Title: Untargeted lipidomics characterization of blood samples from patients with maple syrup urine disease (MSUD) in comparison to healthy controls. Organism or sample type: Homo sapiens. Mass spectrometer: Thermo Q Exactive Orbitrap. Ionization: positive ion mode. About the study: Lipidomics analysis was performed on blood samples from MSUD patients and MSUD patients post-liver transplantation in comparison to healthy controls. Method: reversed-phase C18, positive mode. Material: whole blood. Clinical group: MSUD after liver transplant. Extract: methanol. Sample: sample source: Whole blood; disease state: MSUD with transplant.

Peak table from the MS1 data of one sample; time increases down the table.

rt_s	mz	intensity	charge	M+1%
67	290.2687	2.3e4	-	-
67	222.0550	1.7e4	-	-
67	199.1693	1.2e4	-	-
67	211.1441	1.2e4	-	-
67	151.1118	1.1e4	-	-
68	298.3467	1.1e5	-	-
68	181.0284	6.7e4	-	-
68	246.1371	5.5e4	-	-
68	394.2712	5.2e4	-	-
68	153.0659	3.2e4	-	-
68	374.3262	2.0e4	-	-
68	193.1224	1.8e4	-	-
68	339.3451	1.7e4	-	-
68	210.1124	1.3e4	-	-
68	164.9301	1.3e4	-	-
68	150.0914	1.3e4	-	-
68	165.0910	1.2e4	-	-
68	260.1489	1.2e4	-	-
68	220.1696	1.2e4	-	-
68	347.2429	1.2e4	-	-
68	212.1281	1.2e4	-	-
68	144.1383	1.0e4	-	-
70	524.2981	1.9e5	1	20
70	446.3238	1.8e5	-	-
70	462.2976	1.4e5	1	24
70	452.2769	4.5e4	-	-
70	544.4203	4.2e4	-	-
70	509.3833	3.6e4	-	-
70	625.2368	1.4e4	-	-
71	766.5304	1.5e4	-	-
71	129.1024	9.4e3	-	-
72	360.2564	4.6e4	-	-
72	199.0011	3.1e4	-	-
72	722.5035	2.2e4	-	-
72	166.0975	1.2e4	-	-
72	290.1596	1.2e4	-	-
72	141.0910	1.1e4	-	-
72	267.2318	1.1e4	-	-
74	412.3418	6.4e4	-	-
74	566.3212	3.6e4	-	-
74	361.2735	3.1e4	-	-
74	678.4781	2.8e4	-	-
74	337.2735	2.5e4	-	-
75	474.3577	1.6e5	-	-
75	634.4516	2.4e4	-	-
75	389.1112	2.0e4	-	-
76	524.2749	5.2e4	-	-
76	590.4258	3.2e4	-	-
76	444.2978	1.9e4	-	-
76	152.0706	1.5e4	-	-
76	247.0039	1.5e4	-	-
76	260.0805	1.3e4	-	-
76	274.1708	1.2e4	-	-
76	199.0754	1.2e4	-	-
78	332.3309	1.5e5	1	22
78	546.3990	3.2e4	-	-
78	624.2354	2.9e4	-	-
79	570.3552	7.8e4	-	-
79	274.2738	7.4e4	-	-
79	508.3397	3.0e4	-	-
79	156.1020	1.1e4	-	-
80	267.1718	1.2e5	-	-
80	245.1410	4.5e4	-	-
80	688.5198	3.8e4	-	-
80	732.5462	3.5e4	-	-
80	386.2721	3.2e4	-	-
80	492.3646	2.9e4	-	-
80	343.1537	2.7e4	-	-
80	558.4023	2.2e4	-	-
80	262.1497	2.1e4	-	-
80	458.3476	2.0e4	-	-
80	388.2538	1.7e4	-	-
80	368.2913	1.5e4	-	-
80	445.2334	1.3e4	-	-
80	200.9965	1.3e4	-	-
80	315.1225	1.2e4	-	-
82	600.4673	7.8e4	-	-
82	644.4938	5.4e4	-	-
82	314.1465	2.1e4	-	-
82	907.2592	1.5e4	-	-
83	1095.6269	1.0e5	1	47
83	548.3170	8.5e4	2	63
83	139.9878	1.7e4	-	-
84	556.4410	9.6e4	1	36
84	194.1175	8.7e4	-	-
84	399.3576	3.4e4	-	-
84	185.0856	2.2e4	-	-
84	199.1328	2.1e4	-	-
84	139.0865	1.9e4	-	-
84	1129.3151	1.8e4	-	-
84	215.1642	1.5e4	-	-
84	244.1907	1.3e4	-	-
84	462.3420	1.2e4	-	-
85	464.3131	1.9e5	1	30
85	512.4152	1.0e5	1	31
85	313.1432	9.7e4	-	-
85	281.2946	8.6e4	-	-
85	258.2788	7.3e4	-	-
85	269.2473	6.0e4	-	-
85	478.3288	5.7e4	-	-
85	834.6137	5.7e4	1	56
85	184.0729	5.5e4	-	-
85	154.0443	4.3e4	-	-
85	211.1328	3.1e4	-	-
85	242.2841	2.7e4	-	-
85	263.2367	2.6e4	-	-
85	368.2639	2.3e4	-	-
85	536.3896	2.1e4	-	-
85	221.1229	1.9e4	-	-
85	360.1803	1.9e4	-	-
85	199.1691	1.9e4	-	-
85	185.1172	1.8e4	-	-
85	205.1104	1.8e4	-	-
85	602.4278	1.7e4	-	-
85	143.0553	1.7e4	-	-
85	246.2427	1.6e4	-	-
85	604.4052	1.5e4	-	-
85	153.1022	1.5e4	-	-
85	196.1261	1.4e4	-	-
85	966.6922	1.3e4	-	-
87	601.3333	2.0e5	-	-
87	580.3596	2.0e5	-	-
87	702.5353	1.3e5	-	-
87	468.3889	1.0e5	-	-
87	341.3044	1.0e5	-	-
87	790.5877	7.4e4	1	46
87	878.6397	4.4e4	1	37
87	734.2501	3.6e4	-	-
87	193.1434	3.1e4	-	-
87	470.3500	3.0e4	-	-
87	213.1596	2.7e4	-	-
87	181.1222	2.3e4	-	-
87	255.1589	2.2e4	-	-
87	486.3554	2.2e4	-	-
87	679.4377	2.2e4	-	-
87	271.2265	2.1e4	-	-
87	275.2579	2.1e4	-	-
87	487.3598	2.0e4	-	-
87	830.5518	1.9e4	-	-
87	268.1751	1.8e4	-	-
87	227.2233	1.8e4	-	-
87	232.1543	1.8e4	-	-
87	687.2025	1.7e4	-	-
87	162.0761	1.7e4	-	-
87	212.0973	1.7e4	-	-
87	834.2380	1.7e4	-	-
87	286.2738	1.6e4	-	-
87	262.1647	1.6e4	-	-
87	267.1588	1.6e4	-	-
87	237.1485	1.6e4	-	-
87	237.1695	1.6e4	-	-
87	616.4892	1.5e4	-	-
87	134.1176	1.4e4	-	-
87	197.1534	1.3e4	-	-
87	151.1117	1.3e4	-	-
88	476.2742	1.6e5	-	-
88	152.0473	1.2e5	-	-
88	313.2732	1.0e5	-	-
88	469.3887	1.0e5	-	-
88	747.5648	4.0e4	-	-
88	227.2004	3.9e4	-	-
88	514.3764	3.6e4	-	-
88	369.1244	3.4e4	-	-
88	286.2375	2.5e4	-	-
88	146.0811	2.5e4	-	-
88	521.4195	2.3e4	-	-
88	182.1903	1.3e4	-	-
89	339.2891	1.1e5	-	-
89	424.3627	9.4e4	-	-
89	178.1226	3.6e4	-	-
91	544.3371	2.1e5	1	29
91	402.3576	2.1e5	1	26
91	552.3293	1.6e5	-	-
91	560.3112	1.5e5	-	-
91	326.3779	1.5e5	1	29
91	659.5127	7.0e4	-	-
91	380.3367	6.5e4	-	-
91	241.0859	5.0e4	-	-
91	176.1394	4.6e4	-	-
91	207.1590	4.1e4	-	-
91	363.3103	2.9e4	-	-
91	403.2321	2.6e4	-	-
91	613.1825	1.9e4	-	-
91	922.6664	1.7e4	-	-
91	214.2528	1.7e4	-	-
91	265.1430	1.7e4	-	-
91	140.0019	1.5e4	-	-
91	199.0754	1.4e4	-	-
91	1130.3137	1.4e4	-	-
92	572.3707	1.0e5	-	-
92	566.3453	2.9e4	-	-
92	319.2841	2.8e4	-	-
92	476.3579	2.7e4	-	-
92	336.3105	2.6e4	-	-
92	635.4121	2.4e4	-	-
93	652.3817	2.1e5	1	37
93	502.2902	1.4e5	-	-
93	636.1036	4.4e4	-	-
95	636.4231	1.2e5	1	32
95	388.2878	1.1e5	-	-
95	578.3450	9.3e4	-	-
95	666.3969	5.7e4	-	-
95	591.3859	3.1e4	-	-
95	918.5320	1.9e4	-	-
95	253.1799	1.8e4	-	-
95	385.2940	1.6e4	-	-
95	444.4042	1.6e4	-	-
96	503.3339	3.3e4	-	-
96	443.3341	3.1e4	-	-
96	670.3802	2.5e4	-	-
96	916.5172	2.1e4	-	-
97	706.4647	6.6e4	-	-
97	441.3179	5.1e4	-	-
97	415.2816	3.8e4	-	-
97	336.3257	2.9e4	-	-
97	421.2247	2.3e4	-	-
98	506.3241	7.9e4	-	-
98	360.3622	6.6e4	-	-
98	463.1303	5.2e4	-	-
98	368.3522	4.5e4	-	-
98	311.2942	4.1e4	-	-
98	327.2310	3.7e4	-	-
98	480.1571	3.5e4	-	-
98	297.0822	2.6e4	-	-
98	235.1696	1.7e4	-	-
98	628.1943	1.6e4	-	-
98	283.1749	1.5e4	-	-
98	213.1124	1.4e4	-	-
100	251.0466	9.0e4	1	16
100	450.2765	6.1e4	-	-
100	311.1039	5.8e4	-	-
100	379.2374	4.4e4	-	-
100	402.3212	4.0e4	-	-
100	716.5535	4.0e4	-	-
100	760.5788	3.3e4	-	-
100	363.1714	2.3e4	-	-
100	196.1261	1.6e4	-	-
101	466.3307	1.9e5	-	-
101	350.3262	1.2e5	1	23
101	684.3958	8.2e4	1	37
101	377.3259	8.0e4	-	-
101	672.5251	5.9e4	-	-
101	606.3765	5.6e4	-	-
101	604.3625	5.3e4	-	-
101	399.3080	4.9e4	-	-
101	459.3076	4.4e4	-	-
101	676.4536	3.9e4	-	-
101	202.1800	3.9e4	-	-
101	417.3362	3.4e4	-	-
101	620.3896	2.8e4	-	-
101	421.3358	2.6e4	-	-
101	391.3529	2.5e4	-	-
101	421.3517	2.4e4	-	-
101	420.4046	2.2e4	-	-
101	150.0914	1.7e4	-	-
101	264.1718	1.5e4	-	-
101	154.0862	1.5e4	-	-
101	660.4243	1.5e4	-	-
101	646.4527	1.3e4	-	-
102	618.3784	2.0e5	-	-
102	548.3005	1.7e5	-	-
102	531.2736	1.2e5	-	-
102	628.4986	8.2e4	1	40
102	902.5374	6.6e4	1	55
102	255.2316	2.8e4	-	-
102	490.3736	1.8e4	-	-
102	310.2221	1.7e4	-	-
102	155.1066	1.6e4	-	-
102	173.0921	1.5e4	-	-
102	269.1747	1.3e4	-	-
104	584.4725	1.0e5	1	32
104	564.3659	8.7e4	-	-
104	333.2996	6.9e4	-	-
104	399.3254	2.1e4	-	-
104	472.3993	2.1e4	-	-
104	387.3103	2.0e4	-	-
105	540.4465	1.4e5	1	34
105	300.2894	1.3e5	-	-
105	608.3913	8.5e4	-	-
105	140.0680	7.6e4	-	-
105	355.2819	7.0e4	-	-
105	215.1250	5.6e4	-	-
105	210.1003	5.2e4	-	-
105	335.1250	4.4e4	-	-
105	173.0783	4.3e4	-	-
105	289.2734	3.7e4	-	-
105	278.2453	3.5e4	-	-
105	306.2999	3.3e4	-	-
105	371.2554	3.2e4	-	-
105	445.2329	2.9e4	-	-
105	302.1960	2.7e4	-	-
105	365.1357	2.4e4	-	-
105	295.1516	2.3e4	-	-
105	441.2602	2.2e4	-	-
105	301.1408	2.1e4	-	-
105	243.1954	1.8e4	-	-
105	238.0928	1.6e4	-	-
106	698.5192	1.3e5	1	44
106	452.3129	1.2e5	-	-
106	420.3315	9.8e4	-	-
106	739.5453	8.4e4	1	56
106	311.2555	5.4e4	-	-
106	892.5167	5.1e4	1	52
106	703.4740	4.6e4	-	-
106	369.2990	3.5e4	-	-
106	425.2873	2.5e4	-	-
106	906.2582	2.1e4	-	-
106	844.4954	2.0e4	-	-
106	288.1804	1.9e4	-	-
106	335.2206	1.8e4	-	-
108	496.4202	1.5e5	1	29
108	341.3046	6.8e4	-	-
108	590.3806	5.7e4	-	-
108	874.5060	5.3e4	-	-
108	900.5223	5.0e4	1	64
108	634.4074	2.8e4	-	-
108	461.3581	2.8e4	-	-
108	504.3899	2.7e4	-	-
108	829.5042	2.0e4	-	-
109	452.3941	1.4e5	1	29
109	580.3601	1.3e5	-	-
109	808.5676	9.6e4	-	-
109	312.3622	6.5e4	-	-
109	326.3050	6.0e4	-	-
109	898.5059	2.2e4	-	-
110	508.3395	1.4e5	-	-
110	408.3680	9.8e4	1	26
110	703.5383	8.9e4	-	-
110	277.1755	7.0e4	-	-
110	400.3783	3.5e4	-	-
110	354.3359	3.1e4	-	-
110	688.4973	2.9e4	-	-
110	412.3895	2.7e4	-	-
110	518.4050	2.7e4	-	-
110	548.4078	2.7e4	2	102
110	244.1537	2.2e4	-	-
110	687.2022	2.1e4	-	-
112	806.5529	1.2e5	1	48
112	846.5475	8.9e4	1	57
112	904.5525	4.9e4	-	-
112	664.4541	4.8e4	-	-
112	612.5204	4.8e4	-	-
112	297.2898	3.9e4	-	-
112	391.3413	3.8e4	-	-
112	316.3207	3.2e4	-	-
112	802.4857	2.9e4	-	-
112	353.3412	2.7e4	-	-
112	413.3237	2.5e4	-	-
112	316.2117	2.4e4	-	-
112	854.5166	2.2e4	-	-
112	699.2550	2.0e4	-	-
112	432.2376	1.8e4	-	-
112	983.2759	1.6e4	-	-
113	385.3785	2.1e5	1	27
113	678.4699	2.1e5	-	-
113	190.1260	1.5e5	-	-
113	804.5010	1.0e5	1	48
113	884.5271	8.5e4	1	47
113	886.5428	8.1e4	1	45
113	282.2789	6.1e4	-	-
113	232.1731	5.5e4	-	-
113	598.4879	5.2e4	-	-
113	364.3417	5.1e4	-	-
113	526.3953	5.0e4	2	56
113	1054.2957	3.8e4	-	-
113	1034.7554	3.4e4	-	-
113	504.8834	3.4e4	-	-
113	570.4218	3.3e4	-	-
113	370.3678	2.8e4	-	-
113	846.5104	2.6e4	-	-
113	856.5321	2.6e4	-	-
113	270.2789	2.2e4	-	-
113	353.2668	2.1e4	-	-
113	239.1640	2.1e4	-	-
113	613.1819	1.9e4	-	-
113	1129.3149	1.8e4	-	-
113	219.1744	1.5e4	-	-
114	369.3514	2.1e5	-	-
114	538.3866	1.2e5	-	-
114	478.3318	1.0e5	1	34
114	435.2642	9.9e4	1	22
114	349.2372	9.3e4	1	27
114	946.7028	6.8e4	1	59
114	482.3690	6.5e4	-	-
114	377.2111	6.4e4	-	-
114	554.4618	5.6e4	-	-
114	990.7288	5.0e4	-	-
114	450.3003	3.3e4	-	-
114	237.1848	2.2e4	-	-
114	377.2283	1.7e4	-	-
115	172.1154	2.0e5	-	-
115	554.1756	1.2e5	1	48
115	902.6766	1.1e5	1	67
115	830.5157	8.7e4	1	51
115	510.4357	6.0e4	-	-
115	788.6071	3.5e4	-	-
115	858.5473	2.6e4	-	-
115	264.1722	1.6e4	-	-
117	858.6502	1.4e5	1	49
117	858.5114	1.0e5	1	43
